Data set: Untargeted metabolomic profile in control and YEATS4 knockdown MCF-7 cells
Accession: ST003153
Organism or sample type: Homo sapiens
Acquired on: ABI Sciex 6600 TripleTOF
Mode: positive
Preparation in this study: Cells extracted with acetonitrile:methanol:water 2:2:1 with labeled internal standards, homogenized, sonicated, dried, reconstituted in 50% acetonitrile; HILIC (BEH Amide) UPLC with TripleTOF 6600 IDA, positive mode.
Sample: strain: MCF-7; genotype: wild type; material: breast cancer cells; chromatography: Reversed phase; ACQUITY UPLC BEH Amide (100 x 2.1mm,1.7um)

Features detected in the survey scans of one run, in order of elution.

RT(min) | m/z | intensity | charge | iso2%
6.37 | 299.182 | 1.9e3 | - | -
6.37 | 310.214 | 1.8e3 | - | -
6.37 | 98.073 | 1.7e3 | - | -
6.37 | 128.074 | 1.6e3 | - | -
6.37 | 1021.584 | 1.3e3 | 2 | -
6.37 | 442.294 | 1.3e3 | - | -
6.37 | 252.180 | 1.3e3 | - | -
6.37 | 86.062 | 1.3e3 | - | -
6.38 | 355.025 | 7.0e3 | - | -
6.38 | 74.062 | 5.7e3 | - | -
6.38 | 101.073 | 2.0e3 | - | -
6.38 | 631.224 | 1.8e3 | - | -
6.38 | 346.175 | 1.4e3 | - | -
6.39 | 474.193 | 6.6e3 | - | -
6.39 | 459.185 | 5.6e3 | - | -
6.39 | 357.023 | 4.4e3 | - | -
6.39 | 103.958 | 3.3e3 | - | -
6.39 | 476.267 | 3.2e3 | - | -
6.39 | 255.107 | 1.9e3 | - | -
6.39 | 323.159 | 1.7e3 | - | -
6.39 | 166.059 | 1.7e3 | - | -
6.39 | 262.059 | 1.5e3 | - | -
6.40 | 417.287 | 1.3e4 | 1 | -
6.40 | 459.189 | 6.0e3 | - | -
6.40 | 304.197 | 4.2e3 | - | -
6.40 | 437.205 | 3.6e3 | - | -
6.40 | 144.070 | 3.6e3 | - | -
6.40 | 219.104 | 2.9e3 | - | -
6.40 | 475.162 | 2.8e3 | - | -
6.40 | 235.921 | 2.5e3 | - | -
6.40 | 171.101 | 2.0e3 | - | -
6.40 | 389.229 | 1.9e3 | - | -
6.40 | 264.069 | 1.9e3 | - | -
6.40 | 125.094 | 1.6e3 | - | -
6.40 | 209.147 | 1.3e3 | - | -
6.41 | 272.182 | 6.9e3 | 1 | -
6.41 | 387.215 | 1.3e3 | - | -
6.42 | 222.900 | 3.6e3 | - | -
6.42 | 951.333 | 2.6e3 | - | -
6.42 | 951.538 | 2.6e3 | - | -
6.42 | 172.078 | 2.5e3 | - | -
6.42 | 951.731 | 2.0e3 | - | -
6.42 | 275.064 | 1.7e3 | - | -
6.42 | 951.133 | 1.4e3 | 1 | -
6.42 | 374.051 | 1.3e3 | - | -
6.42 | 368.038 | 1.3e3 | - | -
6.43 | 252.117 | 6.9e3 | - | -
6.43 | 347.206 | 5.3e3 | - | -
6.43 | 144.986 | 2.8e3 | - | -
6.43 | 433.222 | 2.8e3 | - | -
6.43 | 399.161 | 2.4e3 | - | -
6.43 | 62.930 | 1.7e3 | - | -
6.43 | 457.129 | 1.5e3 | - | -
6.43 | 262.061 | 1.4e3 | - | -
6.43 | 429.214 | 1.3e3 | - | -
6.43 | 472.263 | 1.2e3 | - | -
6.44 | 260.181 | 7.6e3 | 1 | -
6.44 | 201.205 | 3.5e3 | - | -
6.44 | 152.075 | 1.5e3 | - | -
6.44 | 355.947 | 1.5e3 | - | -
6.44 | 536.188 | 1.4e3 | - | -
6.44 | 307.095 | 1.3e3 | - | -
6.45 | 431.135 | 4.8e3 | - | -
6.45 | 105.957 | 1.8e3 | - | -
6.47 | 219.106 | 3.9e3 | - | -
6.47 | 214.066 | 2.6e3 | - | -
6.47 | 931.491 | 1.7e3 | 1 | -
6.47 | 1083.619 | 1.4e3 | - | -
6.48 | 198.092 | 8.0e3 | - | -
6.48 | 784.489 | 2.3e3 | 1 | -
6.48 | 759.444 | 1.9e3 | - | -
6.48 | 545.349 | 1.6e3 | - | -
6.48 | 889.029 | 1.6e3 | - | -
6.48 | 187.078 | 1.5e3 | - | -
6.48 | 392.747 | 1.5e3 | - | -
6.49 | 387.203 | 3.2e3 | - | -
6.49 | 807.433 | 2.3e3 | - | -
6.49 | 362.099 | 2.1e3 | 1 | -
6.49 | 888.781 | 1.3e3 | 2 | -
6.50 | 227.110 | 7.1e3 | 1 | -
6.50 | 256.103 | 6.4e3 | - | -
6.50 | 353.950 | 3.2e3 | - | -
6.50 | 178.065 | 2.1e3 | - | -
6.50 | 862.500 | 1.4e3 | 2 | -
6.51 | 98.978 | 6.9e3 | - | -
6.51 | 285.130 | 5.0e3 | - | -
6.51 | 217.115 | 3.1e3 | - | -
6.51 | 551.265 | 2.5e3 | 1 | -
6.51 | 473.219 | 2.4e3 | - | -
6.51 | 529.283 | 2.0e3 | 1 | -
6.51 | 511.175 | 1.4e3 | - | -
6.51 | 474.273 | 1.3e3 | 1 | -
6.51 | 789.420 | 1.3e3 | 3 | -
6.53 | 495.202 | 2.9e3 | - | -
6.53 | 267.105 | 2.8e3 | - | -
6.53 | 215.089 | 1.3e3 | - | -
6.53 | 270.154 | 1.2e3 | - | -
6.53 | 937.482 | 1.2e3 | 1 | -
6.54 | 233.923 | 2.8e3 | - | -
6.54 | 140.006 | 2.7e3 | - | -
6.54 | 558.115 | 2.1e3 | - | -
6.54 | 347.207 | 2.0e3 | - | -
6.54 | 169.139 | 1.9e3 | - | -
6.54 | 293.055 | 1.5e3 | - | -
6.54 | 310.212 | 1.4e3 | - | -
6.55 | 276.130 | 9.6e3 | 1 | -
6.55 | 399.202 | 7.4e3 | 1 | -
6.55 | 316.163 | 7.0e3 | - | -
6.55 | 622.306 | 4.4e3 | - | -
6.55 | 536.135 | 4.2e3 | - | -
6.55 | 249.118 | 4.1e3 | - | -
6.55 | 298.111 | 2.7e3 | - | -
6.55 | 600.323 | 2.4e3 | - | -
6.55 | 260.064 | 2.1e3 | - | -
6.55 | 241.138 | 1.8e3 | - | -
6.55 | 582.275 | 1.4e3 | - | -
6.56 | 342.179 | 2.3e3 | - | -
6.56 | 634.356 | 2.3e3 | 1 | 19
6.56 | 1181.072 | 1.4e3 | 2 | -
6.56 | 638.280 | 1.4e3 | - | -
6.58 | 417.224 | 5.2e3 | 1 | -
6.58 | 359.171 | 3.4e3 | - | -
6.58 | 236.651 | 3.1e3 | - | -
6.58 | 355.107 | 2.9e3 | - | -
6.58 | 444.261 | 2.2e3 | - | -
6.58 | 323.114 | 1.7e3 | - | -
6.58 | 412.715 | 1.7e3 | 2 | -
6.59 | 246.166 | 1.3e4 | - | -
6.59 | 250.997 | 4.5e3 | - | -
6.59 | 204.095 | 4.1e3 | - | -
6.59 | 363.165 | 3.5e3 | - | -
6.59 | 373.094 | 3.4e3 | - | -
6.59 | 387.168 | 3.0e3 | - | -
6.59 | 222.062 | 1.7e3 | - | -
6.59 | 409.151 | 1.6e3 | - | -
6.59 | 186.082 | 1.5e3 | - | -
6.59 | 435.104 | 1.4e3 | - | -
6.59 | 548.296 | 1.3e3 | 2 | -
6.59 | 389.066 | 1.3e3 | - | -
6.60 | 419.205 | 6.5e3 | - | -
6.60 | 373.224 | 5.2e3 | - | -
6.60 | 488.259 | 2.6e3 | 1 | -
6.60 | 733.323 | 2.0e3 | 1 | -
6.62 | 332.088 | 6.9e3 | - | -
6.62 | 388.208 | 3.0e3 | - | -
6.62 | 606.192 | 1.8e3 | - | -
6.62 | 473.777 | 1.5e3 | - | -
6.63 | 276.177 | 1.1e4 | 1 | -
6.63 | 560.102 | 6.4e3 | 1 | -
6.63 | 249.105 | 4.5e3 | - | -
6.63 | 982.440 | 3.9e3 | 1 | -
6.63 | 286.150 | 3.6e3 | - | -
6.63 | 399.161 | 2.6e3 | - | -
6.63 | 507.287 | 2.2e3 | 1 | -
6.63 | 361.071 | 2.1e3 | - | -
6.63 | 669.348 | 1.9e3 | 1 | -
6.63 | 537.165 | 1.5e3 | - | -
6.64 | 808.431 | 6.6e3 | - | -
6.64 | 210.094 | 4.6e3 | 1 | -
6.64 | 302.146 | 4.5e3 | 1 | -
6.64 | 317.206 | 1.8e3 | - | -
6.64 | 743.708 | 1.8e3 | - | -
6.64 | 867.325 | 1.7e3 | 3 | -
6.64 | 473.781 | 1.6e3 | - | -
6.64 | 529.330 | 1.4e3 | 1 | -
6.64 | 433.209 | 1.4e3 | - | -
6.64 | 867.157 | 1.3e3 | 3 | -
6.65 | 262.161 | 1.3e4 | 1 | -
6.65 | 275.146 | 7.5e3 | - | -
6.65 | 274.114 | 4.9e3 | - | -
6.65 | 486.252 | 2.8e3 | - | -
6.65 | 530.801 | 2.2e3 | 2 | -
6.67 | 385.188 | 1.1e4 | - | -
6.67 | 361.186 | 1.1e4 | - | -
6.67 | 205.092 | 8.1e3 | - | -
6.67 | 175.125 | 6.3e3 | - | -
6.67 | 244.174 | 4.8e3 | - | -
6.67 | 666.161 | 3.2e3 | 1 | -
6.67 | 248.170 | 2.4e3 | - | -
6.67 | 470.278 | 2.1e3 | 1 | -
6.67 | 187.077 | 1.7e3 | - | -
6.67 | 1007.886 | 1.3e3 | 3 | -
6.68 | 375.130 | 4.9e3 | - | -
6.68 | 432.238 | 1.5e3 | - | -
6.68 | 300.168 | 1.3e3 | - | -
6.69 | 474.275 | 7.5e3 | 1 | -
6.69 | 458.290 | 4.5e3 | 1 | -
6.69 | 328.124 | 2.5e3 | - | -
6.69 | 359.170 | 2.5e3 | - | -
6.69 | 693.335 | 1.8e3 | - | -
6.71 | 396.155 | 5.7e3 | - | -
6.71 | 1053.481 | 5.3e3 | 1 | -
6.71 | 387.166 | 3.6e3 | - | -
6.71 | 671.351 | 3.5e3 | 1 | -
6.71 | 246.118 | 3.3e3 | - | -
6.71 | 578.326 | 3.1e3 | - | -
6.71 | 740.388 | 2.8e3 | 1 | -
6.71 | 289.172 | 1.8e3 | - | -
6.71 | 760.382 | 1.6e3 | - | -
6.71 | 771.973 | 1.5e3 | 2 | -
